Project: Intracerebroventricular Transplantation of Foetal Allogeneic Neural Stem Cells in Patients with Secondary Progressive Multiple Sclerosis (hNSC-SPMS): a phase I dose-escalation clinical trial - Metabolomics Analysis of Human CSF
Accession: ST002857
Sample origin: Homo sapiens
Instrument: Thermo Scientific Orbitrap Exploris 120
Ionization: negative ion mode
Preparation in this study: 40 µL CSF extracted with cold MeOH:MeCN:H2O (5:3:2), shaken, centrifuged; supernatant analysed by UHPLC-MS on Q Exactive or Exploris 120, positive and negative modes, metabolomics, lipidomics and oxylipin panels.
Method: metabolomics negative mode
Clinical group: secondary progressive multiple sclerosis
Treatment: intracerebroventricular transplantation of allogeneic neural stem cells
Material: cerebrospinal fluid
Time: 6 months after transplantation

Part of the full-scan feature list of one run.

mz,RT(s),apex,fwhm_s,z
167.0201,166,1.9e5,1,-
613.0755,166,1.8e5,3,-
317.0723,166,1.6e5,1,-
672.1492,166,1.3e5,5,-
727.1083,166,1.1e5,5,-
819.1569,166,1.1e5,2,-
168.9894,166,1.1e5,10,-
225.0620,166,3.7e5,2,-
564.0890,166,2.4e5,1,-
577.0844,167,1.6e6,1,1
523.0621,167,1.5e6,1,1
302.9850,167,8.6e5,1,-
595.1019,167,8.0e5,1,-
655.0503,167,7.1e5,1,1
451.0571,167,5.7e5,1,-
583.1198,167,5.3e5,1,-
596.1023,167,5.2e5,2,-
435.0454,167,3.3e5,1,-
243.0533,167,1.8e5,3,-
893.2309,167,1.8e5,2,-
627.1458,167,2.2e5,1,-
217.8539,167,3.9e5,25,-
446.0851,167,3.8e5,3,-
553.1443,167,3.4e5,2,-
575.1089,168,1.3e6,2,1
580.0519,168,9.6e5,2,1
543.1191,168,8.4e5,2,-
552.1482,168,5.3e5,3,-
529.1038,168,3.6e5,1,-
579.0523,168,1.5e6,2,-
683.1726,168,1.0e6,1,1
449.0436,168,7.3e5,2,1
550.1276,168,6.5e5,2,1
417.0714,168,4.9e5,2,-
611.1327,168,3.8e5,2,-
546.1320,168,2.6e5,1,-
125.8993,168,2.0e5,5,-
549.1322,168,5.9e5,2,-
906.2288,168,5.2e5,1,-
905.2289,168,4.2e5,1,-
103.0037,168,2.9e5,3,-
551.1482,168,1.1e6,2,-
466.1096,168,1.0e6,2,-
711.0713,168,9.2e5,1,-
528.1056,168,8.6e5,2,-
565.1637,168,4.3e5,2,-
82.9541,168,2.8e5,1,-
789.0358,168,2.7e5,1,-
300.0260,169,3.7e5,1,-
135.8948,169,4.3e5,2,-
312.0986,169,2.0e5,3,-
892.2323,169,2.7e5,2,-
166.0404,170,1.4e6,2,-
372.2756,170,1.0e6,1,1
467.2866,170,9.7e5,2,-
511.3584,170,8.8e5,2,1
774.5445,170,8.0e5,1,1
519.3907,170,8.0e5,1,-
255.2330,170,7.8e5,2,1
533.3515,170,5.2e5,1,-
766.5392,170,5.2e5,1,1
731.0665,170,5.1e5,2,-
732.0666,170,4.9e5,1,1
792.5549,170,4.7e5,1,-
239.0773,170,4.3e5,1,-
593.3730,170,4.1e5,1,-
443.2419,170,3.9e5,3,-
68.9958,170,3.9e5,2,-
587.3390,170,3.8e5,1,-
283.2643,170,3.7e5,2,-
473.3851,170,3.1e5,1,-
387.0971,170,2.7e5,1,-
716.5244,170,2.6e5,1,-
465.3073,170,2.5e5,1,-
611.3840,170,2.2e5,1,-
817.5790,170,2.2e5,2,-
742.5389,170,1.9e5,1,-
833.3495,170,1.9e5,1,-
954.1226,170,1.8e5,1,1
792.5762,170,1.8e5,2,-
275.0543,170,1.7e5,2,-
326.1878,170,1.6e5,2,-
227.2016,170,9.6e4,2,-
136.8917,170,1.1e6,1,-
785.0534,170,6.3e5,2,1
136.8632,170,3.7e5,5,-
923.3992,170,2.7e5,1,1
804.5764,170,1.8e5,2,-
519.1035,170,1.4e5,2,-
279.2330,170,6.0e5,2,-
155.0017,170,2.4e5,2,-
87.0088,170,2.0e5,3,-
166.9938,170,2.0e5,2,-
423.0741,170,1.9e5,2,-
125.9003,170,1.5e5,2,-
373.1171,170,1.4e5,2,-
417.3406,170,1.4e5,1,-
132.8679,171,1.1e6,5,-
659.0271,171,1.1e6,2,1
221.1215,171,2.4e5,2,-
636.1281,171,2.1e5,1,-
749.0770,171,1.9e5,1,-
214.8593,171,1.5e5,2,-
614.0766,171,1.4e5,2,-
597.1001,171,1.3e5,2,-
595.1024,171,4.1e5,2,-
537.0775,171,3.7e5,2,-
431.0327,171,3.6e5,7,-
317.0722,172,1.5e6,1,-
359.0839,172,1.0e6,1,-
225.0619,172,1.0e6,2,-
141.0169,172,6.8e5,3,-
227.0218,172,6.7e5,1,-
569.0850,172,5.5e5,2,-
778.3609,172,4.6e5,1,-
663.1050,172,4.2e5,2,-
597.0809,172,3.6e5,3,-
242.2208,172,3.5e5,2,-
844.6068,172,2.7e5,5,-
201.9574,172,2.5e5,3,-
285.0653,172,1.5e6,2,-
241.0392,172,1.3e6,1,-
373.0453,172,1.3e6,2,1
93.0013,172,6.6e5,2,-
99.9258,172,5.5e5,6,-
316.0573,172,5.4e5,1,-
74.9901,172,4.0e5,3,-
840.5758,172,2.5e5,5,-
372.1194,172,2.1e5,5,-
931.1308,172,4.6e5,3,-
160.9375,172,2.8e5,5,-
551.1481,172,1.1e6,2,1
723.1075,172,4.2e5,3,1
929.1328,172,4.1e5,3,1
301.0234,172,3.5e5,3,-
120.0316,172,3.2e5,18,-
565.1633,172,2.8e5,2,-
671.1542,173,1.2e6,1,-
504.1216,173,1.0e6,1,-
611.1324,173,8.8e5,2,-
375.0422,173,3.2e5,3,-
857.0933,173,5.6e5,2,1
449.0433,173,4.0e5,1,-
136.8631,173,3.3e5,3,-
136.8917,173,9.8e5,1,-
135.8948,173,3.6e5,1,-
895.2059,173,2.7e5,1,-
100.9335,173,2.0e5,1,-
511.3586,174,6.8e5,2,-
510.3652,174,6.2e5,2,-
731.0665,174,5.5e5,2,1
613.0758,174,3.3e5,5,-
87.0088,174,2.8e5,1,-
443.2422,174,2.7e5,4,-
519.3907,174,1.0e6,4,-
239.0774,174,8.8e5,1,-
283.2643,174,8.1e5,3,1
253.2173,174,6.0e5,2,1
453.2709,174,5.4e5,5,-
300.0258,174,5.3e5,3,-
613.5413,174,4.7e5,2,-
805.1042,174,4.1e5,8,-
611.3835,174,3.7e5,2,-
299.0989,174,3.3e5,1,-
821.1158,174,2.8e5,1,-
465.3073,174,2.6e5,2,-
312.1722,174,2.5e5,4,-
236.0962,174,2.3e5,4,-
587.3393,174,2.2e5,3,-
281.2487,174,1.7e5,3,-
156.9123,174,1.5e5,2,-
611.3287,174,1.4e5,2,-
299.2593,174,1.3e5,2,-
579.3578,174,1.2e5,3,-
277.1843,174,1.2e5,21,-
893.1560,174,1.5e6,4,-
894.1566,174,1.5e6,4,1
533.3519,174,9.1e5,2,1
473.3851,174,8.8e5,2,1
774.5444,174,8.2e5,2,1
627.5206,174,6.3e5,2,1
766.5393,174,5.9e5,2,1
593.3731,174,5.5e5,1,1
792.5546,174,5.4e5,2,1
716.5236,174,5.3e5,2,1
407.2656,174,4.9e5,2,-
803.6624,174,4.6e5,2,1
449.2580,174,4.4e5,2,-
804.1068,174,4.1e5,11,-
750.5442,174,4.0e5,2,1
373.2789,174,4.0e5,2,-
585.5104,174,3.9e5,2,1
846.6206,174,3.1e5,2,-
724.5286,174,3.0e5,2,-
583.4940,174,3.0e5,2,-
700.5287,174,2.7e5,3,-
752.5600,174,2.6e5,2,-
227.2017,174,2.2e5,2,-
149.0608,174,2.0e5,2,-
778.5758,174,2.0e5,2,-
